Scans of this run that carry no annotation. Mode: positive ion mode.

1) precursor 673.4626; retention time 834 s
301.216 100
619.431 94
273.220 77
620.432 53
255.210 42
655.454 41
319.227 32
637.440 31
302.219 20
673.462 18
656.469 17
145.100 16
601.429 14
274.222 14
131.086 12
638.449 12
621.444 11
283.205 11

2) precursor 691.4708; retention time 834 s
301.214 100
619.432 97
273.219 51
620.438 43
637.450 38
255.210 29
319.228 26
302.220 22
601.415 18
638.443 15
274.230 12
145.099 10
602.415 10
621.441 9
131.088 8
299.212 7
256.209 7
283.195 7

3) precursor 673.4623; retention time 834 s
619.434 100
273.220 79
301.215 78
620.433 43
655.457 40
637.444 38
255.211 36
319.225 26
302.220 19
656.457 19
673.458 18
274.222 17
638.455 16
283.208 14
145.103 14
601.420 12
320.229 9
131.085 9

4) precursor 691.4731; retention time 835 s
619.433 100
301.215 96
273.222 73
637.450 47
620.440 47
255.210 31
638.453 31
319.225 28
601.421 19
145.102 16
302.225 16
274.222 12
283.201 12
320.235 11
621.441 11
131.083 9
620.557 8
187.146 8

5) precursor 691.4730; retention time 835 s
619.436 100
301.217 93
273.220 57
620.431 53
637.446 39
319.228 34
255.212 28
302.218 26
638.441 18
274.228 18
145.101 13
601.424 10
320.233 10
655.456 10
602.430 9
283.202 8
109.098 7
621.435 7

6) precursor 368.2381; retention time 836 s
315.196 100
316.200 17
127.110 13
241.117 11
71.048 10
175.077 9
201.123 9
161.097 8
317.207 8
123.118 7
131.095 7
193.087 6
229.127 6
227.106 6
263.228 5
186.157 5
297.186 5
349.207 5

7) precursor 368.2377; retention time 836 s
315.197 100
316.203 33
127.109 22
71.048 18
241.115 15
69.069 14
165.052 14
189.094 13
109.098 12
187.073 10
193.085 10
215.146 9
149.092 8
107.085 8
201.125 8
213.084 8
125.096 8
203.141 7

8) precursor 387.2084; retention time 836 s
177.055 100
135.116 41
193.161 25
145.029 16
119.085 14
178.059 14
109.099 11
194.159 11
137.125 10
151.114 8
195.065 7
358.176 7
121.105 7
167.089 7
123.077 6
109.074 6
191.137 6
136.127 5

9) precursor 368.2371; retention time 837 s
315.195 100
127.110 31
316.199 28
109.100 17
159.118 10
147.117 9
71.050 9
187.108 8
97.098 8
175.086 8
119.087 7
131.092 7
215.171 7
121.101 7
165.050 7
173.137 7
297.180 7
69.069 7

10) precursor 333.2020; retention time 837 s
315.193 100
127.112 27
316.199 20
71.049 18
297.186 17
187.075 12
188.080 11
173.057 8
241.118 8
165.051 7
161.096 7
213.093 7
147.044 7
175.076 6
189.127 6
133.101 6
157.108 5
229.125 5

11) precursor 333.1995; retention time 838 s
315.194 100
316.200 22
127.111 18
187.074 15
188.079 12
297.186 11
175.075 9
149.097 9
241.121 8
109.100 8
147.044 7
71.049 7
165.050 7
229.122 7
213.096 7
173.063 6
121.099 6
69.066 5

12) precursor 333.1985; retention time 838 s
315.194 100
316.199 29
297.181 21
127.110 20
147.045 19
187.075 17
71.048 15
175.076 11
188.081 10
189.104 8
317.201 8
81.068 7
149.096 7
147.077 6
241.123 6
215.105 6
299.186 6
165.052 5

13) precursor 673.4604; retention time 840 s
301.215 100
619.435 85
273.221 79
620.432 53
637.442 48
655.455 47
255.208 43
673.467 38
319.223 26
638.444 26
302.220 20
656.465 20
274.221 16
601.428 12
145.100 11
621.437 10
199.153 9
283.208 9

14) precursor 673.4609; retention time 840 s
619.433 100
301.215 100
273.222 69
655.454 57
637.438 54
673.463 44
255.210 41
620.441 35
319.225 24
638.448 22
656.464 21
302.218 21
274.223 20
145.100 13
283.204 13
601.424 12
621.445 11
131.087 9

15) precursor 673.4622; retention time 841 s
619.436 100
301.217 95
273.222 69
655.454 54
673.462 44
620.434 38
637.442 36
255.210 35
638.448 24
656.453 23
302.218 22
319.227 22
145.101 16
621.441 14
274.225 14
283.207 12
601.421 11
131.086 9

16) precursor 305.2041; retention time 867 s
137.059 100
123.046 33
95.090 11
163.072 10
138.067 10
159.112 9
81.071 9
109.065 8
145.095 8
151.101 6
151.072 6
173.100 6
109.099 6
123.076 6
124.047 6
151.129 6
71.049 5
113.084 5

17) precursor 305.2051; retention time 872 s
137.059 100
175.079 27
203.107 26
163.074 23
177.094 22
69.067 19
123.045 16
176.085 13
189.089 12
231.137 11
81.067 11
138.062 10
159.116 9
119.049 9
217.122 9
133.103 8
191.110 8
109.065 7

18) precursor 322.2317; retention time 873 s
137.059 100
177.094 54
163.076 35
123.042 32
175.075 28
231.136 26
203.109 23
69.069 21
217.124 16
109.104 16
105.069 14
189.094 14
195.173 13
171.081 13
138.060 13
287.203 11
127.113 10
149.061 10

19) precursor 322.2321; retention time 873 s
137.059 100
177.091 61
175.074 49
163.075 39
203.108 35
231.137 29
287.202 29
217.123 27
123.044 20
69.068 17
109.099 17
189.093 16
157.064 15
218.125 14
83.084 12
176.077 12
93.071 10
199.104 10

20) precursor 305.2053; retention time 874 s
137.059 100
163.076 51
177.090 51
175.074 49
123.043 39
203.107 31
189.090 24
217.121 23
69.070 19
161.060 16
145.064 11
176.080 11
109.103 11
231.135 11
91.051 11
157.062 10
138.060 9
191.104 8

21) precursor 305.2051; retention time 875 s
137.059 100
177.090 52
203.106 43
175.076 41
163.075 38
123.044 36
189.092 29
217.120 28
231.138 14
176.078 12
69.070 10
109.100 10
161.058 10
145.063 9
213.127 9
171.083 8
185.095 8
205.117 8

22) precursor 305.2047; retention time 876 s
137.060 100
177.091 55
175.076 45
123.045 38
203.107 36
163.076 33
231.137 22
189.091 17
69.070 16
157.063 15
217.124 14
159.079 13
176.081 12
138.063 10
91.055 10
161.060 9
145.067 9
199.109 8

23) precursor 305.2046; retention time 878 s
137.059 100
175.075 61
177.090 58
203.104 39
123.044 33
163.074 32
69.068 26
217.123 18
189.093 17
199.109 15
176.080 13
191.105 12
185.094 12
204.104 12
231.139 11
133.101 10
91.053 9
205.127 9

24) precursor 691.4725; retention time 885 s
619.436 100
301.217 79
273.221 56
620.432 49
319.224 32
255.213 32
637.443 24
302.225 17
638.439 15
601.427 13
274.227 13
638.513 11
621.457 9
299.207 8
283.201 8
320.229 8
602.427 8
199.146 7

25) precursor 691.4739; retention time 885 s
619.437 100
301.216 86
273.222 56
620.437 47
319.226 43
637.449 36
638.446 32
255.209 29
601.426 24
302.220 19
602.420 10
145.100 9
621.448 9
320.239 8
256.216 8
131.085 8
283.210 8
274.224 7

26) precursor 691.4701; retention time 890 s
619.431 100
301.214 93
273.221 66
637.444 49
620.437 39
319.223 37
255.212 35
302.223 23
638.450 20
274.226 17
283.200 15
601.427 15
131.083 10
602.431 10
320.227 9
621.444 9
145.102 8
199.143 7

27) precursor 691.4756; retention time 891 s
301.214 100
619.432 87
273.220 62
637.446 42
620.436 40
319.228 30
255.208 23
302.219 20
638.448 18
601.418 13
274.220 12
283.206 10
131.085 8
256.212 7
621.433 7
145.102 7
639.448 6
655.447 6

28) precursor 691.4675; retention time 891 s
619.435 100
301.215 88
273.222 66
637.443 45
620.433 42
319.227 37
638.446 23
255.210 21
302.218 20
601.421 15
274.221 12
145.101 11
621.438 10
639.455 9
256.217 9
655.455 8
602.427 7
283.202 7

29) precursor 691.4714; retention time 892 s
301.214 100
619.435 99
273.221 62
637.443 57
620.437 43
319.224 41
255.209 29
302.218 26
638.449 22
274.223 17
601.425 15
621.440 12
283.204 10
131.084 10
320.238 9
655.454 8
602.421 8
127.114 7

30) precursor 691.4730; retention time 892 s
301.215 100
619.435 93
273.219 62
637.443 52
620.434 45
319.225 28
638.445 28
255.212 23
302.215 17
274.224 13
601.423 13
145.099 11
283.205 8
621.453 8
639.447 7
602.423 7
256.213 6
655.452 6

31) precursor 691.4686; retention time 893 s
619.434 100
301.215 81
273.219 56
637.447 51
620.434 40
638.453 30
255.210 30
319.228 26
302.217 17
274.226 11
601.433 11
320.226 10
621.429 8
283.203 8
145.102 7
256.215 7
602.425 6
131.086 6

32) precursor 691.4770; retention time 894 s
301.217 100
619.433 97
273.222 59
637.446 58
620.437 48
255.211 30
319.227 25
302.217 22
638.446 21
274.226 14
601.417 10
256.214 10
602.434 8
320.228 7
621.430 7
283.205 7
637.603 6
131.085 6

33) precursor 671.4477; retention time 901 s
635.425 100
636.429 50
301.219 49
273.219 33
299.197 25
271.208 22
617.409 18
671.455 18
317.207 17
255.211 15
653.433 15
253.192 13
319.232 12
302.210 10
145.105 10
187.148 10
300.201 9
201.162 9

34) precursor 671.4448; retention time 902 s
635.424 100
636.429 50
273.219 44
301.217 44
299.198 39
671.446 30
617.404 28
271.202 25
317.215 25
255.211 18
145.100 17
637.435 16
653.448 15
618.398 15
302.216 12
253.197 12
109.101 12
653.520 11

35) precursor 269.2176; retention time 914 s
98.983 100
85.064 22
109.106 13
147.113 9
131.084 8
135.065 8
143.011 6
135.111 6
133.101 6
91.051 5

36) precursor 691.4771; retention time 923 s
301.216 100
273.220 72
319.228 70
302.216 31
320.229 24
255.215 13
274.230 11
299.201 10
317.219 8
289.256 7
127.110 6
303.282 6
145.099 6
131.083 6
619.408 6
637.485 6
249.272 6
655.349 6

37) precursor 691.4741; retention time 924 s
301.214 100
319.226 52
273.222 46
302.219 26
320.228 14
255.216 13
274.220 11
337.233 9
127.110 6
256.212 5
636.436 5
199.161 4
131.083 4
299.189 4
637.431 4
619.427 4
145.098 4
639.433 3

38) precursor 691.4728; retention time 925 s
301.215 100
319.226 64
273.220 54
302.217 23
255.210 18
320.227 14
274.224 14
337.231 6
131.090 4
256.216 4
127.116 4
145.100 3
245.151 3

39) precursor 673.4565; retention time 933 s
301.215 100
319.226 42
273.221 35
302.216 19
320.224 11
255.218 10
127.110 10
302.269 8
145.104 7
299.201 6
274.220 6
143.083 5
317.241 5
187.152 5
621.449 4
151.075 4
239.136 4
284.195 4

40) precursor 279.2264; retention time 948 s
81.069 100
67.054 61
95.084 51
109.100 33
107.086 18
175.146 16
79.054 15
123.116 14
137.133 10
119.088 9
135.115 9
159.119 8
85.065 8
110.107 8
93.073 8
149.131 8
105.067 7
119.117 7

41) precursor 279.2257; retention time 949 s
81.070 100
95.086 56
67.054 46
109.101 26
133.099 18
135.116 17
121.103 17
82.074 16
175.147 13
115.069 13
123.118 12
107.084 12
83.086 11
129.077 11
131.084 10
149.085 10
65.037 9
79.052 8

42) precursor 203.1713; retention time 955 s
105.069 100
147.116 60
119.085 53
91.054 33
67.054 26
81.069 25
133.099 24
79.054 22
93.069 22
109.102 21
161.131 16
121.102 16
95.086 15
145.100 14
69.070 11
117.067 11
106.072 10
134.103 9

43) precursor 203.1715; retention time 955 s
105.070 100
119.085 61
147.117 54
91.054 43
133.101 42
81.070 31
95.087 24
93.069 23
161.132 20
79.053 14
109.103 14
121.102 13
69.068 13
107.084 12
67.055 11
145.099 11
131.085 10
117.067 9

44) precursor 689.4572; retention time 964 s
635.432 100
301.215 53
299.200 41
636.419 37
273.221 36
317.210 34
255.206 34
319.227 26
617.424 23
289.211 15
271.203 15
302.220 15
255.255 14
618.419 13
335.216 12
637.418 11
131.085 10
199.146 10

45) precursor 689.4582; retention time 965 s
635.430 100
636.428 59
301.216 49
299.197 38
317.209 37
273.221 31
255.210 23
618.415 22
637.438 19
319.223 17
617.425 15
127.112 12
302.219 11
253.193 11
303.202 9
335.241 9
145.102 9
274.230 9

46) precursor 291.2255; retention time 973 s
147.117 100
145.100 77
187.149 74
105.069 58
135.115 45
81.072 41
71.050 35
107.086 34
121.100 28
127.109 28
93.069 27
175.147 26
95.086 25
133.100 24
119.084 23
67.055 22
159.116 22
85.065 21

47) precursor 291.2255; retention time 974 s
147.116 100
187.148 89
133.100 48
71.049 44
145.101 42
107.085 39
131.084 37
135.117 36
109.102 35
119.088 35
93.068 33
159.116 33
105.072 30
95.089 29
127.113 28
81.069 27
123.082 23
273.218 23

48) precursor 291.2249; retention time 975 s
187.146 100
147.116 75
71.050 45
135.118 40
95.085 39
133.099 37
107.086 35
145.099 34
93.070 34
119.084 33
159.116 33
109.100 32
121.100 31
105.069 29
127.113 29
81.069 29
131.086 27
151.111 22

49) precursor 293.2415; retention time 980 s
107.084 100
189.164 95
133.100 89
95.085 72
147.117 69
135.117 68
149.132 60
109.103 59
161.129 54
121.100 48
81.069 36
175.153 36
105.068 32
93.070 31
187.148 30
145.101 27
71.049 26
99.080 26

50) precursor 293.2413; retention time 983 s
189.163 100
149.133 81
147.116 79
133.103 78
107.085 72
161.132 63
121.101 63
95.085 59
217.193 50
109.102 49
135.118 47
119.085 43
93.070 37
71.047 36
105.071 34
81.070 33
159.118 33
173.130 29

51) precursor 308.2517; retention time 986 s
273.221 100
147.117 39
71.049 38
187.148 34
127.110 32
109.102 31
255.214 23
105.071 19
145.103 18
133.101 17
149.130 17
201.163 16
159.122 16
274.226 13
135.115 13
275.226 13
91.051 12
93.072 12

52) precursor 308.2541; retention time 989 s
273.220 100
147.113 33
187.147 31
109.101 29
274.225 26
255.210 25
127.112 25
105.069 25
201.161 21
71.050 19
229.191 19
107.086 16
199.149 15
159.113 15
149.129 13
95.085 12
173.130 11
121.101 9

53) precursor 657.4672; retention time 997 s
621.449 100
273.222 48
301.216 45
622.458 45
603.443 41
255.211 34
639.466 26
285.221 25
302.219 22
319.224 18
303.232 17
640.478 17
257.228 15
623.441 15
201.159 12
199.153 12
604.429 11
131.081 11

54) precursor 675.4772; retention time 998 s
621.450 100
301.218 54
622.454 48
255.212 34
273.223 30
603.441 28
303.247 22
303.225 19
302.219 18
319.225 17
149.059 15
275.236 14
257.231 13
285.231 12
621.613 11
623.449 11
604.449 11
286.230 10

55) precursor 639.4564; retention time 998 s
621.453 100
622.455 71
273.219 44
639.456 44
301.219 36
303.223 33
255.213 26
603.447 18
257.227 17
149.062 14
623.448 14
105.068 13
285.218 12
109.100 11
127.115 11
302.221 10
145.102 10
258.229 10

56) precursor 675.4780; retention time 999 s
621.454 100
622.447 71
301.218 55
603.435 37
273.219 37
255.211 27
302.217 23
285.224 20
303.232 19
319.226 15
127.113 14
274.226 14
145.104 13
149.068 13
604.439 11
275.238 10
623.452 10
605.422 10

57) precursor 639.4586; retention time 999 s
621.450 100
622.453 55
301.215 47
255.210 41
639.462 40
273.221 39
257.224 25
603.453 23
145.100 23
303.233 18
285.223 17
623.449 12
275.234 11
149.056 11
302.217 10
256.217 10
185.140 9
604.442 8

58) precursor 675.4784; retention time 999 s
621.451 100
301.212 47
273.219 41
622.458 29
603.438 26
303.228 26
255.209 21
285.219 18
623.454 16
604.446 16
302.220 16
274.225 15
127.109 14
304.236 12
145.101 12
319.222 11
257.222 10
623.557 9

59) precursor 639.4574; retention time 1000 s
621.453 100
622.450 64
639.460 53
273.219 50
301.216 45
603.438 30
145.101 25
255.208 24
303.232 24
285.218 20
257.227 19
149.058 16
131.087 13
275.235 13
623.456 12
319.230 10
163.075 10
604.428 9

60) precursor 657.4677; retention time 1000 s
621.451 100
622.452 57
301.216 48
273.219 42
639.455 27
603.438 24
303.232 22
604.442 16
255.212 16
640.458 13
285.227 12
257.227 10
319.222 10
623.460 9
302.220 9
145.099 8
149.060 7
131.082 7

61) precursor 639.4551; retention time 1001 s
621.450 100
301.215 40
622.457 38
273.221 33
639.451 31
603.443 21
257.227 16
145.102 15
285.221 15
255.207 14
303.228 14
275.236 12
274.221 11
109.103 10
131.083 10
623.463 10
127.111 9
302.219 8

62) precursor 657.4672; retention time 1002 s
621.451 100
622.453 41
273.219 39
301.218 35
603.437 27
639.459 27
604.439 21
303.229 18
255.210 16
257.220 15
285.218 14
145.103 13
149.059 11
623.456 11
640.454 11
302.215 9
109.101 8
127.110 8

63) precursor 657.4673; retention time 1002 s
621.446 100
301.218 41
622.451 39
273.222 39
603.444 27
255.209 26
639.447 19
285.219 14
623.458 14
303.236 12
604.438 11
149.060 10
302.220 10
201.163 9
319.231 9
640.463 8
257.224 8
274.218 7

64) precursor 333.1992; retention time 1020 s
315.192 100
316.197 24
127.111 19
71.049 7
188.079 7
173.134 6
189.088 6
185.059 6
213.092 5
241.119 4
147.044 4
297.184 4
81.069 4
173.059 4
165.058 4
175.071 4
187.078 4
95.086 3

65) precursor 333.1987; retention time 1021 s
315.195 100
316.198 24
127.110 20
188.085 11
71.049 9
187.076 7
69.069 6
297.178 6
173.059 6
317.209 6
298.184 4
185.059 4
213.090 4
297.217 4
189.090 4
227.106 3
175.072 3
165.051 3

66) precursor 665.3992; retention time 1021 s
315.194 100
316.205 19
333.204 13

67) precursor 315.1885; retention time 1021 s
127.111 100
188.086 74
189.091 44
71.049 38
160.089 25
147.079 24
128.112 11
173.064 10
297.178 10
187.080 9
109.100 8
159.081 8
145.067 8
300.194 7
111.090 7
292.213 6
213.130 5
127.168 5

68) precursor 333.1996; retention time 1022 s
315.196 100
316.199 21
127.110 11
71.049 9
188.082 7
189.088 6
165.053 5
185.057 4
187.075 4
227.101 3
161.096 3
69.073 3

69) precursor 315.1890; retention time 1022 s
315.194 100
188.081 60
127.112 51
71.048 36
189.093 21
147.078 16
160.092 12
173.056 10
69.070 6
145.070 6
133.095 6
161.095 6
128.116 5
159.085 5
297.182 5
215.104 4
99.112 4
241.121 4

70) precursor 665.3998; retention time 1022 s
315.194 100
316.199 27
333.205 14
317.194 4

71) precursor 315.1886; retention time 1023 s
188.083 100
127.111 86
71.048 63
189.085 40
160.087 22
147.085 11
297.185 10
211.111 8
173.061 8
159.082 7
145.066 7
175.071 7
229.121 6
190.093 6
298.193 6
161.094 6
187.079 5
299.197 5

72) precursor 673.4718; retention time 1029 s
301.216 100
273.220 84
319.228 49
255.210 49
302.228 29
320.224 26
619.463 22
274.226 20
283.202 17
145.100 15
601.417 13
299.204 13
620.447 12
333.208 11
127.113 10
305.216 8
131.081 8
617.409 8

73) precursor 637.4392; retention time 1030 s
619.434 100
273.218 77
301.214 53
620.435 38
255.214 31
145.099 28
131.084 19
274.228 19
621.447 15
199.146 12
637.447 11
189.087 11
256.211 11
245.155 10
302.223 10
171.119 9
127.111 9
146.105 8

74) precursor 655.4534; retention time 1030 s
619.433 100
301.216 87
273.221 58
620.435 50
255.211 36
637.442 35
655.459 35
145.102 22
302.217 19
319.225 19
131.084 15
274.228 15
638.451 13
621.441 12
199.150 11
187.147 10
256.214 10
303.222 8

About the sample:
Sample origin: Eremophila cuneifolia
Instrument: micrOTOF-Q II
Setting: eremean
Material: leaf extract
Phylogenetic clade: h11
Study: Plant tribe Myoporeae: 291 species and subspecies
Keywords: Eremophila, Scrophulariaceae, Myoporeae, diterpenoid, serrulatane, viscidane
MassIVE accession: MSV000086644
